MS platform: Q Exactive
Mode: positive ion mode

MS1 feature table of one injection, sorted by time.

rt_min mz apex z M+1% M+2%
19.18 80.954 1.7e5 - - -
19.18 590.779 1.1e5 - - -
19.18 528.779 1.1e5 - - -
19.18 160.908 1.0e5 - - -
19.18 512.805 9.1e4 - - -
19.18 466.778 8.3e4 - - -
19.18 526.716 8.3e4 - - -
19.18 488.761 6.6e4 - - -
19.18 101.071 6.4e4 - - -
19.18 195.123 5.9e4 - - -
19.18 550.761 5.0e4 - - -
19.18 734.699 4.9e4 - - -
19.18 368.819 4.8e4 - - -
19.18 188.176 4.8e4 - - -
19.18 346.838 4.7e4 - - -
19.18 712.716 4.7e4 - - -
19.18 122.946 4.4e4 - - -
19.18 306.883 4.4e4 - - -
19.18 588.716 4.1e4 - - -
19.21 136.062 8.7e4 - - -
19.21 160.909 8.4e4 - - -
19.21 164.898 7.2e4 - - -
19.21 504.735 6.7e4 - - -
19.21 650.716 4.9e4 - - -
19.21 406.775 4.6e4 - - -
19.21 160.849 4.1e4 - - -
19.24 338.805 3.8e5 - - -
19.24 382.795 2.3e5 - - -
19.24 444.796 1.4e5 - - -
19.24 160.896 8.3e4 - - -
19.24 262.855 7.9e4 - - -
19.24 460.744 7.8e4 - - -
19.24 628.734 7.4e4 - - -
19.24 322.857 7.2e4 - - -
19.24 542.690 6.9e4 - - -
19.24 666.690 5.6e4 - - -
19.24 566.734 5.5e4 - - -
19.24 160.955 4.9e4 - - -
19.26 420.751 1.5e5 - - -
19.26 340.803 1.2e5 - - -
19.26 176.867 9.3e4 - - -
19.26 160.894 9.2e4 - - -
19.26 544.753 9.1e4 - - -
19.26 162.905 8.7e4 - - -
19.26 422.749 6.8e4 - - -
19.26 728.689 6.3e4 - - -
19.26 750.670 4.5e4 - - -
19.29 260.857 3.7e5 - - -
19.29 606.753 9.8e4 - - -
19.29 482.752 9.3e4 - - -
19.29 384.793 7.7e4 - - -
19.29 476.718 7.1e4 - - -
19.29 558.663 5.6e4 - - -
19.29 766.645 4.3e4 - - -
19.29 608.751 4.1e4 - - -
19.29 546.751 4.0e4 - - -
19.31 354.779 3.1e5 - - -
19.31 360.813 2.3e5 - - -
19.31 176.869 7.3e4 - - -
19.31 682.663 4.8e4 - - -
19.31 340.829 4.0e4 - - -
19.34 398.769 2.2e5 - - -
19.34 180.872 2.0e5 - - -
19.34 234.840 1.3e5 - - -
19.34 436.725 1.2e5 - - -
19.34 356.778 1.1e5 - - -
19.34 644.708 9.8e4 - - -
19.34 582.708 7.0e4 - - -
19.34 104.071 6.8e4 - - -
19.34 462.768 6.1e4 - - -
19.34 520.709 6.0e4 - - -
19.34 194.118 5.8e4 - - -
19.34 438.723 4.8e4 - - -
19.34 100.112 4.8e4 - - -
19.34 562.724 4.6e4 - - -
19.34 429.240 4.6e4 - - -
19.34 698.637 4.2e4 - - -
19.34 217.107 4.1e4 - - -
19.36 232.842 4.8e5 - - -
19.36 376.787 2.6e5 - - -
19.36 138.920 1.7e5 - - -
19.36 460.770 1.6e5 - - -
19.36 370.753 1.3e5 - - -
19.36 338.831 1.2e5 - - -
19.36 560.726 1.1e5 - - -
19.36 476.744 1.1e5 - - -
19.36 400.767 9.1e4 - - -
19.36 378.785 8.7e4 - - -
19.36 362.811 7.6e4 - - -
19.36 498.726 7.4e4 - - -
19.36 176.883 7.2e4 - - -
19.36 744.664 6.9e4 1 25 -
19.36 416.741 6.1e4 - - -
19.36 760.637 6.0e4 - - -
19.36 438.788 5.4e4 - - -
19.36 624.724 5.3e4 - - -
19.36 598.682 5.0e4 - - -
19.36 202.180 5.0e4 - - -
19.36 782.619 4.8e4 1 37 68
19.36 522.771 4.7e4 - - -
19.36 111.055 4.6e4 - - -
19.36 234.865 4.4e4 - - -
19.36 492.692 4.4e4 - - -
19.36 422.814 4.0e4 - - -
19.36 514.700 4.0e4 - - -
19.39 278.829 1.4e5 - - -
19.39 414.743 1.3e5 - - -
19.39 622.726 1.1e5 - - -
19.39 660.682 9.9e4 - - -
19.39 638.700 6.5e4 - - -
19.39 576.700 6.2e4 - - -
19.39 662.680 6.2e4 - - -
19.39 172.920 5.9e4 - - -
19.39 372.751 5.8e4 - - -
19.39 478.742 5.2e4 - - -
19.39 536.683 4.8e4 - - -
19.39 254.865 4.6e4 - - -
19.39 762.636 4.3e4 - - -
19.44 250.891 4.8e5 - - -
19.44 306.858 2.6e5 - - -
19.44 160.896 7.6e4 - - -
19.47 798.594 4.8e4 - - -
19.49 676.654 4.7e4 - - -
19.49 574.637 4.0e4 - - -
19.52 170.097 8.4e4 - - -
19.60 194.085 4.2e4 - - -
19.62 228.196 1.0e5 - - -
19.67 276.195 1.3e5 - - -
19.70 213.098 9.2e4 - - -
19.70 251.185 6.5e4 - - -
19.70 226.180 5.5e4 - - -
19.83 172.133 1.3e5 - - -
19.83 218.892 4.3e4 - - -
19.85 143.040 1.4e5 - - -
19.85 244.191 6.7e4 - - -
19.85 214.091 5.5e4 - - -
19.85 268.864 4.3e4 - - -
19.85 444.770 4.3e4 - - -
19.88 428.796 4.3e4 - - -
19.91 266.865 3.1e5 - - -
19.91 88.076 9.9e4 - - -
19.91 388.803 7.1e4 - - -
19.93 306.858 1.4e5 - - -
19.93 350.848 5.3e4 - - -
19.98 164.067 1.4e5 - - -
19.98 239.139 1.1e5 - - -
19.98 412.822 4.1e4 - - -
19.98 119.040 3.9e4 - - -
